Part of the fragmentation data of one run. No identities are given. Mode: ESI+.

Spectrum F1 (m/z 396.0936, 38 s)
strong (>30%): 231.0476 396.0910
medium (5-30%): 160.0382 163.0403 231.0262 233.0305 237.0322 259.0454 259.9420 281.1496
weak (<5%): 84.9599 97.0295 118.0872 180.8718 203.0552 232.0534 275.9964 276.0797 310.0629

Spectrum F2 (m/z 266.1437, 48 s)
strong (>30%): 147.0442 204.1022 266.1401
medium (5-30%): 105.0700 134.0981 136.0636 148.0495 152.0567 179.0842 205.1059 244.8904 248.1315
weak (<5%): 84.9604 220.9093 234.9050 249.1307

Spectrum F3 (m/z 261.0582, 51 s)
strong (>30%): 229.0363
medium (5-30%): 84.9609 229.0115 230.0391 237.9090 243.0520
weak (<5%): 90.9774 149.0250 169.0123 201.0396 205.1254

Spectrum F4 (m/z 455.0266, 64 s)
strong (>30%): 163.0391 294.0949
medium (5-30%): 138.0568 164.0436 166.0513 171.0657 234.9710 237.0075 252.9821 255.0213 439.0590
weak (<5%): 135.0447 145.0299 157.0510 235.9679 275.9742 276.9797 302.9963 330.9934 363.0190 409.0264 429.0751

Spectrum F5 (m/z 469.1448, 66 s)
strong (>30%): 138.0569 140.0684
medium (5-30%): 110.0612 152.0721 166.0523 203.0720 208.0623 230.0840 258.0806 314.0676
weak (<5%): 139.0405 141.0727 163.0404 259.0611 292.7756 374.0255 407.4056

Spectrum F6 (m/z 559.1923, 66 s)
strong (>30%): 188.0708
medium (5-30%): 146.0619 189.0765 205.0972
weak (<5%): 100.8735 146.0518 230.1353 270.2012 460.1278

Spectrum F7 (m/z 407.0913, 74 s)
strong (>30%): 182.0449 210.0400 228.0540 237.0068 407.0956
medium (5-30%): 150.0209 154.0512 167.0237 211.0475 232.9322 255.0213
weak (<5%): 85.0290 90.9773 170.9803 183.0514 201.2023 218.9996 251.8770 403.4548

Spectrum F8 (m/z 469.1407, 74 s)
strong (>30%): 138.0555 140.0685
medium (5-30%): 146.0620 166.0517 208.0630 258.0804
weak (<5%): 141.0741 152.0733 203.0725 216.9317 230.0829 237.0108 255.0205 280.1946 317.0808

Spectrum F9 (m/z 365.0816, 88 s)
strong (>30%): 90.9775
medium (5-30%): 75.5703 77.4405 314.2386

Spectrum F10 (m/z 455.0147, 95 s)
strong (>30%): 163.0390 237.0071 255.0176 273.0280
medium (5-30%): 138.0567 145.0301 211.0311 218.9965 238.0100 254.9935 256.0204 274.0357 321.0334 339.0451
weak (<5%): 135.0454 158.9975 164.0440 166.0519 177.0087 202.9884 303.0205 335.0108

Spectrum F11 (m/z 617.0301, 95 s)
strong (>30%): 163.0391 237.0076 454.9986
medium (5-30%): 112.9921 131.0024 150.9914 158.9989 177.0096 208.9998 255.0172 264.9910 273.0321 283.0021 436.9955 456.0032
weak (<5%): 100.9920 132.9820 164.0438 190.9882 202.9886 218.9988 220.9993

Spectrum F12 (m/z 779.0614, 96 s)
strong (>30%): 163.0391 237.0071 255.0177 454.9985
medium (5-30%): 131.0034 149.0124 150.9917 158.9968 164.0422 177.0073 219.0000 221.0004 238.0102 264.9866 273.0286 275.0245 295.0111 321.0286 409.0085 427.0185 436.9888 456.0014

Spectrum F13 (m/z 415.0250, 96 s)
strong (>30%): 132.9872 163.0391
medium (5-30%): 103.0140 119.0079 135.0457 145.0303 164.0429 201.1260 225.0142 234.9827 252.9971 283.0226
weak (<5%): 117.0339 144.9886 147.0042 155.0092 172.9845 223.0207 305.0262

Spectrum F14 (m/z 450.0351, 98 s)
strong (>30%): 255.0176 273.0279
medium (5-30%): 163.0394 184.9760 202.9865 211.0302 237.0072 254.9933 256.0208 274.0358 287.0591 321.0276 339.0388 365.0245
weak (<5%): 158.9981 166.0520 177.0092 218.9998 242.9793 303.0240

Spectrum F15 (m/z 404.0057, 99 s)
strong (>30%): 163.0391 166.0500 234.9725
medium (5-30%): 138.0565 145.0292 164.0436 177.0561 184.9782 202.9895 232.9303 245.9904 252.9832 253.9890 255.0211 261.9836 270.9942 273.0315 300.9831 316.9786 321.0342 341.3108 358.0085

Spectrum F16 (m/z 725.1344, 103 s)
strong (>30%): 147.0441 163.0391 240.0181 425.0292 443.0399
medium (5-30%): 84.9599 210.0075 222.0076 224.0238 228.0181 231.9918 238.0024 250.0023 258.0328 264.0181 282.0294 385.0344 403.0445 426.0333 444.0421 485.0498 545.0707

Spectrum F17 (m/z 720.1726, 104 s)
strong (>30%): 366.0800
medium (5-30%): 185.0422 367.0834 377.0855
weak (<5%): 147.0441 186.0165 203.0526 231.0118 231.0472 378.0887

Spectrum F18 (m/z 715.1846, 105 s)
strong (>30%): 147.0442 164.0343 182.0450
medium (5-30%): 148.0476 163.0392 165.0378 183.0482
weak (<5%): 136.0406 447.3544

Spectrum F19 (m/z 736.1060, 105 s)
strong (>30%): 147.0442 240.0182 280.0122 298.0229 322.0238 340.0343 366.0868 556.0745 572.0571
medium (5-30%): 163.0415 177.0564 210.0107 222.0110 224.0248 258.0328 264.0219 323.0300 384.0452 391.9925 400.0411 573.0695 575.1816

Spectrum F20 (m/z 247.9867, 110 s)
strong (>30%): 84.9599 124.0871
medium (5-30%): 102.9703 120.9818 125.0906 160.0376 247.9906
weak (<5%): 100.1129 121.0655 136.1139 162.9753 165.1152 192.9134 194.0461 224.9311 226.9248

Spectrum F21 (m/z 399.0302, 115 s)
strong (>30%): 132.9874 147.0442
medium (5-30%): 119.0080 119.0493 127.0395 132.0444 148.0474 178.0523 209.0188 234.9824 237.1214
weak (<5%): 85.0295 97.0295 103.0143 105.0193 109.0299 133.0493 150.0569 177.0573 239.0917 267.0283

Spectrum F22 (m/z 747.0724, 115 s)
strong (>30%): 147.0442
medium (5-30%): 119.0492 148.0476 158.9967 177.0072 221.0137 239.0232 257.0333 264.9864 297.0277 323.0448 393.0137 411.0232 429.0334 454.9986
weak (<5%): 184.9757 202.9885 279.0190 287.0230 295.0493 305.0323 375.0022

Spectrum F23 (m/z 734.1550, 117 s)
strong (>30%): 380.0956
medium (5-30%): 178.0500 179.0535 196.0606 218.0427 381.0990
weak (<5%): 147.0440 185.0423 197.0637 296.0652 380.0284 380.0498

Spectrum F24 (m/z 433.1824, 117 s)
strong (>30%): 208.0605 239.0228 257.0333
medium (5-30%): 86.0604 115.0880 147.0462 166.0521 178.0501 180.0676 184.9783 194.0480 202.9893 209.0668 226.0749 265.9894 284.0785 303.1030 305.0377 370.1421
weak (<5%): 140.0725 271.0643 349.0251

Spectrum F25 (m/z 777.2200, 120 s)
strong (>30%): 166.0500 194.0449 196.0606 212.0555 224.0556
medium (5-30%): 153.0545 167.0534 181.0370 195.0484 197.0639 225.0593 242.0660
weak (<5%): 95.0492 110.0601 122.0601 123.0441 137.0472 138.0552 179.0577 213.0589 243.0694

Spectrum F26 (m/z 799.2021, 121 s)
strong (>30%): 185.0422 231.0477 426.1011
medium (5-30%): 186.0458 191.0554 203.0527 396.0905 427.1042
weak (<5%): 166.0503 169.0474 190.0471 209.9854 218.0425 232.0510 246.0374 266.9820 397.0933 409.0983 428.1075 495.0827

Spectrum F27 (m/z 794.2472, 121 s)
strong (>30%): 196.0605 224.0556 242.0660
medium (5-30%): 166.0500 181.0370 194.0449 197.0639 212.0554 225.0593 243.0691
weak (<5%): 85.0285 137.0472 153.0545 164.0342 195.0487

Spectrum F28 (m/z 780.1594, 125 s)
strong (>30%): 177.0571 185.0421 231.0476 396.0895
medium (5-30%): 145.0298 166.0516 194.0475 199.0389 203.0544 224.0591 242.0676 271.0368 335.9047 397.0508 397.0971 730.9919 731.5798
weak (<5%): 237.0329

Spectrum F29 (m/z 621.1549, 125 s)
strong (>30%): 185.0422 231.0475 396.0902
medium (5-30%): 107.0501 150.0568 177.0574 184.1716 186.0482 203.0524 266.9861 287.0599 397.0940
weak (<5%): 147.0451 188.0333 216.0293 231.0266 232.0546 267.9927 291.9919 329.0587 371.0719 396.0426

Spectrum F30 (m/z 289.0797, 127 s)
strong (>30%): 84.9599 268.0128
medium (5-30%): 102.9703 120.9810 136.0395 154.0500 161.0211 178.0502 224.0234 240.0180 242.0338 248.0530 250.0019 258.0286 286.0232
weak (<5%): 90.9767 194.0314 203.0343 208.9998 228.0177 249.0564 270.0280

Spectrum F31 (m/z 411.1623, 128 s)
strong (>30%): 203.0527 242.0335 411.1606
medium (5-30%): 84.9603 161.0226 166.0522 184.0737 185.0429 201.0369 214.0184 224.0235 231.1029 240.0179 241.0291 249.1104 258.0330
weak (<5%): 164.0365 232.1054 233.1179 243.0395 270.0338 389.0729

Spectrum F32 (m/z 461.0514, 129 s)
strong (>30%): 84.9599 224.0233 240.0181 242.0338 258.0285 277.9970 296.0075
medium (5-30%): 102.9716 103.0402 166.0502 194.0156 206.0157 209.0029 212.0233 214.0152 215.0227 227.0102 228.0220 241.0278 268.0130 279.0003 387.0518

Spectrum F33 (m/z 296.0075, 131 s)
strong (>30%): 84.9599 256.0196
medium (5-30%): 102.9704 120.9809 200.0299 232.9286 274.0303 277.9967 296.0073
weak (<5%): 201.0379 222.9925 240.0185 241.0019 246.0356 250.9376 258.0284 268.0135

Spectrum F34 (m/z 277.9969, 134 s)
strong (>30%): 84.9599 120.0809 140.1071
medium (5-30%): 102.9705 105.0711 120.9823 122.0978 141.1105 149.0236 204.0471 219.0573
weak (<5%): 81.0706 86.0974 95.0865 124.0884 156.0126 191.1444 200.9224

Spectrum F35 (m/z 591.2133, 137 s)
strong (>30%): 232.0710 267.1202 429.1748 591.2089
medium (5-30%): 267.0945 268.1236 299.0598 351.1049 365.1201 430.1824
weak (<5%): 85.0290 86.0973 124.1650 129.0556 175.0388 203.0848 219.0648 233.0779 323.0582 352.1147 366.1284 381.1188

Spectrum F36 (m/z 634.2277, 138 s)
strong (>30%): 149.0599 177.0547 209.0810
medium (5-30%): 93.0336 106.0414 121.0648 125.0597 153.0911 181.0860 198.0526 210.0845 216.0635
weak (<5%): 91.0543 93.0700 150.0651 178.0584 182.0896 191.0703

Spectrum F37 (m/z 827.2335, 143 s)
strong (>30%): 185.0422 231.0477 379.0877 409.0983 410.1031 440.1169
medium (5-30%): 95.0104 96.0183 97.0262 113.0210 125.0211 127.0367 128.0449 141.0524 157.0473 169.0472 186.0493 218.0415 230.0426 246.0373 260.0530 380.0923

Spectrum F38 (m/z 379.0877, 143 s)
strong (>30%): 95.0105 97.0262 113.0210 141.0523 152.0569 169.0474
medium (5-30%): 83.0106 96.0184 111.0430 114.0301 125.0212 127.0369 128.0459 139.0364 155.0337 157.0473 185.0450 216.0306 362.1849 379.0879
weak (<5%): 107.0115 190.0475

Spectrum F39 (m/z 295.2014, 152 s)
strong (>30%): 295.2011
medium (5-30%): 232.9282 250.9385 277.1908
weak (<5%): 84.9598 148.0759 158.9300 176.1093 176.9388 186.9253 204.9332 208.1366 214.9179 222.9470 232.1693 242.1577 259.1803 260.1685 272.0396 274.0298 277.1634 278.1949

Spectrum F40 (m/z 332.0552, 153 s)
strong (>30%): 84.9599 268.0128 286.0231
medium (5-30%): 102.9703 240.0182 250.0019 258.0287 269.0161 287.0262
weak (<5%): 120.9809 291.0283

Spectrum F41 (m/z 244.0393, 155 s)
strong (>30%): 198.0076
medium (5-30%): 179.9971 199.0109 216.0182
weak (<5%): 197.0152 221.0263 240.9136

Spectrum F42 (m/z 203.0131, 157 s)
strong (>30%): 139.9823 141.0260 150.0313
medium (5-30%): 84.9599 86.0610 116.9673 127.0286 138.9880 143.9988 159.0389 162.0078 163.0017
weak (<5%): 102.9710 113.9646 116.0027 118.0240 137.9880 163.9416 181.9531 198.0097

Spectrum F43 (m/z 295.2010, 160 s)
strong (>30%): 232.9282 295.2011
medium (5-30%): 151.0886 204.9333 250.9385 278.1748
weak (<5%): 84.9598 90.9776 135.0933 137.0724 138.0793 152.0958 158.9277 176.9387 186.9253 194.9511 214.9207 222.9440 232.9070 236.1321 279.1812

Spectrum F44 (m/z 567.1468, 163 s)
strong (>30%): 138.0551 166.0501
medium (5-30%): 110.0602 167.0536 194.0450
weak (<5%): 95.0493 122.0602 123.0443 127.0391 139.0583 195.0491

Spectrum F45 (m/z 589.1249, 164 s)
strong (>30%): 140.0683
medium (5-30%): 141.0734 213.0370 231.0511 378.0797 424.0919
weak (<5%): 259.0463

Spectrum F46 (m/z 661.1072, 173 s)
strong (>30%): 177.0548 385.0241 395.0082 403.0335 413.0177 431.0291 487.0558
medium (5-30%): 367.0204 375.0392 386.0314 389.0195 401.0256 404.0450 407.0330 414.0270 421.0513 432.0389 469.0503 488.0695 633.1251
weak (<5%): 390.0248 529.7191

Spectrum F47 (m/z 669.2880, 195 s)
strong (>30%): 166.0502
medium (5-30%): 122.0615 140.0721 167.0561 194.0477 275.2054 289.1231 296.1849
weak (<5%): 85.0292 95.0499 109.0296 123.0452 138.0556 271.1111 278.1792 297.1907 345.0977 352.1837 447.3555

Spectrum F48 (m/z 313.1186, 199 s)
strong (>30%): 105.0700 166.0501 296.1409
medium (5-30%): 84.9606 138.0567 148.0775 167.0556 192.9110 220.9097 232.9286 248.9002 260.1646 266.9158
weak (<5%): 106.0738 148.0866 174.9021 177.0569 210.9245 236.1310 238.9185 250.9423

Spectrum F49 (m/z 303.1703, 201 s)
strong (>30%): 271.1440 303.1698
medium (5-30%): 161.0715 272.1471 285.1213
weak (<5%): 84.9602 90.9766 119.0615 137.0239 145.0412 153.0205 165.0207 188.0343 229.0501 230.1193 257.0443 271.1165 285.0421 286.1288

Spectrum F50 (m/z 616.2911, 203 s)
strong (>30%): 140.0685 291.1954 451.2265
medium (5-30%): 81.0706 145.0625 149.0980 231.0461 273.1885 280.1407 298.1490 348.2051 366.2162 452.2282 469.2363 470.2478
weak (<5%): 89.0609 145.1019 157.1893 214.8629 267.0813 305.1617 331.1778

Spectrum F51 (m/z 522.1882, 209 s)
strong (>30%): 399.1194
medium (5-30%): 89.0604 339.1054 367.0996 368.1032 369.1132 400.1229
weak (<5%): 85.0293 152.0598 229.2702 258.9709 275.2053 279.0793 293.0969 295.1107 311.1069

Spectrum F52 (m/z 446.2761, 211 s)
strong (>30%): 136.0619 446.2738
medium (5-30%): 118.0866 133.0665 138.0568
weak (<5%): 109.1021 119.0868 137.0665 175.0265 187.1142 262.1516

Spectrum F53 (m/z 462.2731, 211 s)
strong (>30%): 137.0598 152.0569
medium (5-30%): 111.0452 203.1828 231.1750 249.1891 277.1794 278.1874 295.1902 351.2226 444.2603 445.2621 462.2716
weak (<5%): 81.0707 95.0864 109.1024 133.0656 135.1180 147.1188 149.0978 153.0620 351.2584

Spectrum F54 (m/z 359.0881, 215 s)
strong (>30%): 166.0501
medium (5-30%): 167.0536 194.0449
weak (<5%): 95.0496 110.0610 123.0454 130.1242 138.0565

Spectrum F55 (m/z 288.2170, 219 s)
strong (>30%): 90.9767 257.1286
medium (5-30%): 124.0871 127.0404 165.1157 166.0998 220.9348 225.0460 228.0928 229.1002 229.1371 242.1088 242.9096
weak (<5%): 81.0705 84.9605 105.0711 119.0865 133.1019 147.1186 243.0564 248.9028 258.1362

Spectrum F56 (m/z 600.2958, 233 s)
strong (>30%): 453.2421 454.2451
medium (5-30%): 93.0699 116.0165 224.1106 231.0437 242.1210 282.1518 344.1402 350.2151 368.2256 384.1714 455.2427 525.2627
weak (<5%): 81.0701 107.0856 109.1013 162.0221 275.2002 345.1453 351.2211 407.2369

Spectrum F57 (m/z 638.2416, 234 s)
strong (>30%): 312.0497 638.2428
medium (5-30%): 222.0571 255.0330 268.0621 294.0440 330.0629 331.1640 349.1692 365.1517 383.1568 509.2105
weak (<5%): 201.0201 235.0086 280.1004 313.0586 346.0435 350.1766 384.1646 510.2162 563.2122 620.2479

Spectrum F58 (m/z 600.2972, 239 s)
strong (>30%): 453.2416 454.2447
medium (5-30%): 81.0707 231.0471 242.1248 344.1464 350.2209 368.2333 373.2413 384.1755 455.2601
weak (<5%): 95.0860 107.0864 109.1017 121.1018 135.1183 173.1346 224.1130 243.1271 275.2028 407.2434 525.2670

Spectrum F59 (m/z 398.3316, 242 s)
strong (>30%): 182.1904 398.3272
medium (5-30%): 126.1278 129.0559 183.1940 256.2271
weak (<5%): 95.0862 101.0603 111.0450 198.1879 212.2043 257.2339 272.2256

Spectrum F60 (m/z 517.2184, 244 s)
strong (>30%): 405.2251
medium (5-30%): 137.0614 349.1996 406.2283 517.2168
weak (<5%): 134.9832 277.1849 305.1071 350.2076 405.1748 407.2373 423.2417

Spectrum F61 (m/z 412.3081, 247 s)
strong (>30%): 182.1541 412.3055
medium (5-30%): 183.1577
weak (<5%): 109.1022 145.1030 182.1204 243.2180 269.1962

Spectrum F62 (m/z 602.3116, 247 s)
strong (>30%): 455.2577 456.2613
medium (5-30%): 116.0180 231.0434 242.1206 309.1935 334.2257 352.2307 409.2592 457.2675
weak (<5%): 144.0123 162.0242 277.2195 308.2084 326.2207 335.2065 344.1459 353.2390 370.2472 455.1996 527.2897

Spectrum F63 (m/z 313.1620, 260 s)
strong (>30%): 209.1150
medium (5-30%): 84.9606 192.9130 195.1382 210.1184 210.9232 232.9318 248.9007 266.9104 297.0906 313.1661
weak (<5%): 80.9486 81.0705 95.0862 109.1021 124.0880 150.0562 174.9023 189.1156 220.9086 250.9403

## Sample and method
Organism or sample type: Zea mays
Instrument: Q-Exactive
Preparation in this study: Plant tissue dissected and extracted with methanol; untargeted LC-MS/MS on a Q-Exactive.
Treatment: untreated control
Material: corn plant tissue
Extract: methanol
Study: Corn-Bacillus Interaction V
Accession: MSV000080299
